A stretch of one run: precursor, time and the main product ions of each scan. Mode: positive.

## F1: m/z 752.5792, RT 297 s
data = [(132.138, 10), (184.072, 3), (199.167, 2), (227.199, 17), (255.234, 1), (271.230, 1), (752.581, 100)]

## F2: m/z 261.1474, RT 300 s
data = [(82.998, 3), (98.977, 100), (99.983, 14), (99.995, 7), (139.999, 26), (140.963, 8), (141.000, 43), (141.051, 32), (159.030, 30), (159.997, 17), (160.035, 60), (200.067, 5), (201.059, 44)]

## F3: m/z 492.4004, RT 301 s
data = [(60.088, 3), (71.089, 2), (88.112, 1), (100.111, 7), (101.117, 3), (102.128, 100), (149.024, 3), (149.041, 1), (224.018, 1), (251.047, 2), (279.178, 2), (307.108, 8), (363.163, 21), (363.180, 10), (391.281, 4), (419.229, 21), (475.296, 20), (475.330, 2), (492.402, 35)]

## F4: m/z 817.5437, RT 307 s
data = [(163.111, 4), (179.106, 11), (203.143, 1), (219.173, 25), (235.171, 1), (308.123, 2), (346.176, 2), (364.186, 4), (470.226, 11), (503.284, 1), (508.275, 1), (526.291, 9), (564.342, 1), (576.269, 4), (582.350, 6), (632.328, 11), (670.380, 1), (688.394, 36), (713.512, 1), (744.456, 17), (800.518, 17), (817.542, 100)]

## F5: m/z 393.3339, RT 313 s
data = [(57.072, 3), (71.088, 7), (72.092, 4), (113.134, 3), (114.136, 3), (121.028, 1), (121.035, 1), (122.032, 2), (149.022, 95), (150.026, 100), (151.028, 59), (167.031, 9), (167.040, 2), (168.037, 11), (169.038, 13), (263.150, 3), (272.931, 1), (279.152, 2), (280.159, 8), (281.165, 12), (281.190, 2), (393.332, 32)]

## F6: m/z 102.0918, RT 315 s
data = [(58.068, 3), (60.047, 100), (60.084, 15), (102.093, 41)]

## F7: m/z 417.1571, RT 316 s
data = [(147.120, 13), (228.997, 7), (230.896, 10), (271.974, 15), (320.970, 4), (356.926, 25), (357.139, 4), (361.110, 21), (400.354, 13), (417.157, 100)]

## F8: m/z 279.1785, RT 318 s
data = [(54.989, 3), (88.113, 3), (98.976, 100), (99.012, 1), (121.028, 3), (149.023, 63), (157.051, 2), (158.996, 42), (159.032, 60), (159.069, 2), (171.039, 1), (173.050, 4), (177.040, 1), (196.107, 1), (201.046, 33), (205.086, 6), (219.015, 2), (219.053, 15), (219.089, 17)]

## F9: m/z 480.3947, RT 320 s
data = [(88.113, 71), (89.116, 30), (90.118, 3), (223.062, 7), (281.057, 6), (281.082, 2), (379.304, 4), (439.337, 6), (445.357, 30), (463.383, 26), (480.393, 100)]

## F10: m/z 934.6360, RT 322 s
data = [(415.186, 2), (471.233, 3), (527.299, 14), (563.228, 5), (581.238, 9), (583.362, 3), (619.288, 2), (619.309, 2), (637.293, 5), (675.354, 7), (693.358, 10), (731.372, 2), (731.414, 7), (749.397, 2), (749.420, 14), (749.448, 6), (787.472, 3), (805.478, 2), (805.507, 3), (874.409, 3), (898.538, 1), (934.633, 100)]

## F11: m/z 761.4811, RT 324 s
data = [(163.115, 4), (184.073, 3), (203.148, 1), (219.172, 84), (239.227, 1), (339.293, 2), (413.279, 2), (520.201, 3), (574.668, 2), (575.508, 16), (576.506, 100), (614.170, 2), (614.223, 2), (632.305, 9), (632.328, 15), (632.344, 12), (642.474, 2), (688.388, 36), (711.570, 2), (731.834, 2), (744.455, 21), (744.495, 1)]

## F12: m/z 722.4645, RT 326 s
data = [(60.088, 6), (69.046, 5), (102.129, 65), (184.071, 49), (184.084, 44), (185.078, 6), (617.168, 20), (621.337, 41), (622.340, 20), (623.337, 71), (623.365, 20), (654.420, 14), (722.473, 100)]

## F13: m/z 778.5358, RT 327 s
data = [(184.068, 19), (184.095, 2), (325.282, 2), (413.269, 9), (595.461, 2), (616.157, 5), (616.225, 3), (617.169, 2), (674.242, 2), (719.448, 1), (778.526, 100)]

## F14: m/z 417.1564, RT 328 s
data = [(147.116, 5), (223.045, 3), (223.059, 1), (271.206, 13), (296.955, 5), (335.174, 8), (361.090, 14), (417.158, 100)]

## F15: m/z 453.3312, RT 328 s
data = [(84.080, 1), (88.112, 2), (187.033, 26), (435.390, 4), (453.330, 100)]

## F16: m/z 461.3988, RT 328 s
data = [(57.070, 1), (71.087, 3), (131.088, 9), (165.090, 1), (177.092, 15), (191.142, 7), (215.142, 3), (387.367, 7), (401.347, 16), (403.333, 5), (411.357, 5), (429.362, 32), (429.379, 15), (433.386, 6), (461.397, 100)]

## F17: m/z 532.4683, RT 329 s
data = [(143.017, 10), (277.212, 9), (433.351, 11), (433.386, 34), (515.355, 100)]

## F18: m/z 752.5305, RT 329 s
data = [(146.981, 10), (547.467, 22), (569.451, 84), (693.443, 100), (750.120, 4)]

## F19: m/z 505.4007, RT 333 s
data = [(59.063, 28), (115.090, 1), (505.394, 100)]

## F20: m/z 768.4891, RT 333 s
data = [(162.952, 1), (184.073, 3), (203.175, 1), (310.269, 2), (310.291, 1), (361.274, 12), (408.247, 1), (583.498, 2), (585.411, 1), (709.423, 12), (750.529, 1), (766.080, 1), (768.498, 100)]

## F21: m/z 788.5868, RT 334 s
data = [(184.073, 14), (601.504, 2), (601.528, 2), (602.515, 5), (603.526, 28), (730.532, 100)]

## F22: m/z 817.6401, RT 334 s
data = [(59.070, 2), (179.101, 6), (184.075, 17), (184.096, 1), (217.164, 3), (219.173, 30), (220.179, 22), (221.182, 4), (233.189, 11), (234.195, 8), (235.195, 5), (520.324, 2), (526.297, 7), (628.523, 3), (632.323, 3), (730.535, 100), (730.596, 3), (759.563, 1), (799.535, 3), (800.528, 9), (800.567, 2), (817.652, 3)]

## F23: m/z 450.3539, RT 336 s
data = [(59.063, 23), (60.061, 2), (60.082, 4), (88.113, 2), (265.123, 4), (265.221, 1), (351.339, 2), (367.191, 1), (391.285, 4), (391.361, 9), (405.307, 1), (433.202, 4), (433.219, 2), (433.275, 2), (450.355, 100)]

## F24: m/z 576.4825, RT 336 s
data = [(102.126, 4), (133.083, 2), (133.092, 1), (199.170, 7), (227.200, 81), (255.229, 18), (277.214, 5), (413.291, 2), (459.379, 2), (516.219, 3), (520.235, 1), (559.370, 13), (559.396, 8), (576.484, 100)]

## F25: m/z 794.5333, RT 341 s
data = [(162.953, 8), (184.076, 5), (310.274, 15), (336.291, 14), (339.288, 26), (340.293, 32), (341.295, 21), (361.273, 50), (387.289, 100), (609.505, 11), (609.533, 10), (611.441, 6), (735.434, 95), (759.577, 6), (776.539, 4), (777.550, 18)]

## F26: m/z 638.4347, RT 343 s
data = [(88.113, 23), (335.165, 2), (453.125, 5), (509.173, 1), (509.183, 4), (565.251, 11), (621.317, 35), (638.432, 100)]

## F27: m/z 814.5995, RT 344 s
data = [(184.072, 11), (625.530, 2), (627.516, 1), (629.534, 3), (754.124, 1), (756.548, 100), (807.507, 1), (807.536, 1)]

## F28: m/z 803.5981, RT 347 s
data = [(203.141, 2), (204.145, 2), (219.173, 100), (220.177, 82), (221.180, 21), (620.472, 3), (730.467, 4), (744.464, 4), (786.528, 35), (800.982, 2)]

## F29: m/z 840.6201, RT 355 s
data = [(184.073, 12), (653.544, 1), (654.540, 1), (655.548, 5), (782.567, 100), (840.612, 29)]

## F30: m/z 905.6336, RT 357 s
data = [(341.304, 4), (342.307, 3), (627.530, 18), (628.535, 100), (888.563, 20)]

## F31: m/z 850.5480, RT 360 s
data = [(184.070, 2), (185.079, 1), (223.975, 1), (341.307, 2), (343.192, 13), (421.270, 1), (459.217, 8), (477.237, 2), (479.192, 3), (603.537, 1), (650.510, 1), (651.531, 83), (665.549, 3), (732.534, 5), (732.588, 1), (733.552, 4), (754.532, 2), (763.454, 69), (790.456, 1), (792.566, 2), (832.628, 2), (850.553, 100)]

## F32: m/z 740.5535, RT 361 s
data = [(184.073, 17), (599.502, 70), (740.546, 100)]

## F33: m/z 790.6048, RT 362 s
data = [(184.072, 16), (369.352, 3), (404.388, 2), (603.531, 13), (604.533, 21), (605.540, 100), (649.518, 21), (732.551, 89), (788.010, 1)]

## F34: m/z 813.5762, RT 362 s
data = [(341.304, 6), (342.307, 5), (627.532, 27), (628.535, 100), (630.510, 1), (796.544, 2), (810.960, 1)]

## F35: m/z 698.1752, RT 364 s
data = [(498.164, 2), (521.135, 15), (521.182, 4), (550.180, 2), (579.140, 5), (594.164, 18), (594.198, 2), (638.108, 1), (638.155, 100), (638.204, 1), (656.145, 2), (656.155, 2), (656.169, 2), (656.198, 1), (681.482, 8), (698.172, 37)]

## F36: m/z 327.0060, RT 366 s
data = [(98.984, 100), (152.061, 13), (153.071, 14), (174.991, 54), (215.028, 11), (228.084, 12), (233.036, 16), (250.997, 65), (251.047, 8), (310.126, 6), (327.009, 67)]

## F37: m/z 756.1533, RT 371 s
data = [(171.143, 26), (184.073, 100), (184.094, 9)]

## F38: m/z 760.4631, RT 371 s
data = [(86.098, 3), (124.999, 7), (184.072, 100), (185.075, 56), (186.077, 29), (497.341, 2), (758.148, 14)]

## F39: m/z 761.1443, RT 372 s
data = [(124.999, 3), (184.072, 100), (185.075, 38), (186.076, 24), (187.079, 3), (759.159, 3)]

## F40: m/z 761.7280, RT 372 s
data = [(124.998, 3), (184.072, 100), (185.075, 45), (186.077, 36), (187.079, 5), (759.149, 8)]

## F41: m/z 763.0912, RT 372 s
data = [(124.998, 6), (184.071, 100), (184.093, 3), (185.076, 49), (186.075, 44), (187.081, 14)]

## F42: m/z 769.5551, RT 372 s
data = [(146.981, 2), (184.072, 26), (185.080, 2), (478.326, 1), (478.343, 2), (502.327, 6), (575.501, 3), (597.482, 16), (598.501, 1), (721.471, 19), (722.419, 1), (722.482, 3), (758.564, 100), (759.562, 21), (767.103, 2)]

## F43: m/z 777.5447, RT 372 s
data = [(319.191, 2), (362.178, 1), (419.254, 1), (443.243, 3), (478.330, 15), (479.331, 2), (490.298, 1), (502.258, 2), (502.327, 15), (503.329, 2), (575.494, 4), (575.515, 2), (576.522, 3), (637.416, 1), (649.427, 7), (649.917, 2), (664.262, 1), (737.429, 3), (737.463, 2), (758.563, 3), (775.045, 1), (777.541, 100)]

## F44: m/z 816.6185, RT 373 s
data = [(184.071, 15), (629.557, 1), (630.560, 1), (631.556, 9), (758.566, 100)]

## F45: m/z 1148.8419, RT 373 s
data = [(184.072, 9), (502.329, 3), (576.526, 1), (597.468, 2), (597.494, 3), (598.492, 2), (721.477, 11), (722.477, 5), (756.152, 2), (757.137, 2), (758.565, 77), (759.567, 33), (760.567, 4), (780.214, 1), (780.544, 100), (781.550, 47), (782.559, 8), (1020.694, 1), (1148.837, 82)]

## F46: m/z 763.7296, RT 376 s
data = [(184.072, 50), (185.075, 23), (186.077, 27), (187.079, 11), (579.535, 100), (580.515, 4), (623.504, 10), (704.464, 4), (759.576, 4)]

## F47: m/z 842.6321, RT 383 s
data = [(184.073, 11), (655.564, 2), (656.568, 3), (657.572, 21), (784.583, 100), (842.623, 32)]

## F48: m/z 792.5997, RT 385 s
data = [(184.072, 81), (605.552, 11), (606.551, 17), (607.553, 100), (649.515, 4), (650.528, 5), (651.527, 100), (734.561, 5)]

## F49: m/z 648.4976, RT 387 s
data = [(81.072, 1), (135.114, 2), (211.207, 4), (229.214, 1), (257.210, 14), (266.287, 2), (279.261, 1), (279.273, 2), (285.243, 40), (299.257, 1), (307.310, 1), (313.285, 1), (336.225, 1), (337.279, 1), (337.302, 2), (364.260, 19), (392.293, 11), (408.265, 1), (507.459, 1), (507.482, 12), (507.514, 1), (648.495, 100)]

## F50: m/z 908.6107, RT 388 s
data = [(184.070, 1), (341.313, 2), (518.284, 1), (631.564, 100), (742.573, 1), (766.563, 8), (848.515, 1), (848.563, 10), (864.604, 3), (873.640, 4), (891.600, 19), (908.615, 18)]

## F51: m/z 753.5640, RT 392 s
data = [(146.985, 1), (184.072, 18), (502.304, 1), (502.333, 1), (570.519, 5), (579.534, 10), (579.564, 1), (580.533, 95), (581.481, 1), (694.497, 2), (694.522, 6), (705.481, 24), (706.484, 3), (706.498, 1), (706.526, 4), (742.564, 100), (743.574, 11), (753.567, 81)]

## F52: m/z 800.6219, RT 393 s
data = [(184.072, 14), (742.573, 100), (800.621, 31)]

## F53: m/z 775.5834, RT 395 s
data = [(184.073, 22), (292.300, 4), (385.273, 84), (386.276, 100), (387.292, 6), (388.289, 11), (390.277, 46), (391.278, 42), (508.277, 6), (509.287, 6), (577.526, 3), (599.504, 4), (633.522, 4), (634.525, 52), (723.493, 8), (731.495, 8), (757.542, 8), (760.586, 48), (761.580, 5), (767.564, 5), (768.588, 48), (769.599, 9)]

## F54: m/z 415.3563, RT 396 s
data = [(57.073, 2), (69.070, 1), (97.114, 2), (111.048, 2), (123.086, 2), (135.082, 3), (137.065, 1), (145.103, 3), (149.096, 3), (151.075, 72), (165.090, 5), (175.112, 2), (177.093, 21), (187.112, 2), (191.109, 22), (205.122, 19), (219.140, 3), (233.159, 2), (387.326, 5), (397.343, 3), (398.331, 2), (415.360, 100)]

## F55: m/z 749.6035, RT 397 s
data = [(184.073, 27), (266.286, 5), (279.269, 5), (359.252, 3), (362.269, 4), (364.260, 38), (365.266, 27), (385.273, 79), (386.275, 100), (508.285, 6), (509.287, 5), (608.511, 53), (706.489, 4), (731.517, 3)]

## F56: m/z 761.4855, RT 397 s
data = [(86.098, 3), (125.000, 8), (184.073, 100), (185.075, 40), (496.339, 2), (497.339, 3), (759.158, 14)]

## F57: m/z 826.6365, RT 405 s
data = [(184.072, 11), (337.265, 1), (338.278, 2), (390.292, 2), (627.519, 1), (627.543, 3), (641.595, 2), (726.540, 3), (727.518, 2), (727.551, 5), (744.484, 1), (766.486, 6), (766.514, 2), (767.486, 3), (767.515, 2), (768.589, 100), (826.633, 30)]

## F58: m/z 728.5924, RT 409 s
data = [(292.298, 3), (293.301, 3), (306.286, 4), (337.274, 63), (338.276, 100), (339.279, 57), (363.290, 4), (364.290, 7), (365.297, 4), (390.277, 29), (391.280, 56), (392.282, 33), (460.273, 3), (461.284, 8), (462.284, 5), (548.538, 4), (569.520, 3), (585.531, 4), (586.528, 5), (587.528, 73), (710.544, 10), (710.583, 5)]

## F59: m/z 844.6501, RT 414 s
data = [(184.073, 10), (703.562, 1), (786.597, 100), (844.648, 29)]

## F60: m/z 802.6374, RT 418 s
data = [(184.072, 13), (387.287, 2), (413.303, 1), (603.534, 15), (744.585, 100)]

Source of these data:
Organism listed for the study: Homo sapiens
Study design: Obese subfertile women underwent a very low energy diet with liquid meal replacement or standard dietary counseling and education. Plasma was profiled before and after the intervention to assess metabolic effects of weight reduction.
Project: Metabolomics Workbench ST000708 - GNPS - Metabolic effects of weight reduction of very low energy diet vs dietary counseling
